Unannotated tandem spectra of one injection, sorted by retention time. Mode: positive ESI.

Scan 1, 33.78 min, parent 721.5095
639.1421 100
703.7154 73
570.9537 63
397.2925 45
702.8409 38
661.5491 36
653.0911 34
580.8828 32
636.3726 31
184.1301 28
579.3007 25
663.4181 24
571.9651 23
577.4224 21
359.0765 18
640.0320 17
633.6428 17
605.6738 17

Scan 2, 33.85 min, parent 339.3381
84.0593 100
321.3200 58
304.3589 31
114.1417 28
266.3231 17
269.2647 7
240.2976 6
270.3113 6
135.0657 5

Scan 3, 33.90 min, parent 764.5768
746.6422 100
682.3318 25
745.6190 24
614.2393 18
696.4515 14
615.0515 14
628.5276 11
705.0906 11
663.7958 10
720.5702 9
623.6327 9
477.1274 9
600.8460 9
679.1879 8
556.1137 7
624.5666 7
486.0390 6
697.1557 6

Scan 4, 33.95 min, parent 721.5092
663.6345 100
653.1491 88
639.2310 80
661.6498 66
660.9197 60
703.6737 55
184.0648 51
397.3279 41
595.4993 37
465.3383 35
623.6234 34
570.8662 31
563.3145 31
597.6541 29
675.6859 27
366.3575 26
581.0922 26
645.6864 25

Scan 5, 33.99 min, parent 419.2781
269.0061 100
255.0203 65
337.1297 24
401.4640 9
149.1072 7
336.3932 7
359.3218 7
275.2338 6
351.1985 5
361.3249 5
85.1130 5

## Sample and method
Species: Homo sapiens
Mass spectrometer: LTQ Orbitrap Velos
Run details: treatment: viral protein orf6 plasmid; strain: HEK293T; time: 48 h; material: cells
Data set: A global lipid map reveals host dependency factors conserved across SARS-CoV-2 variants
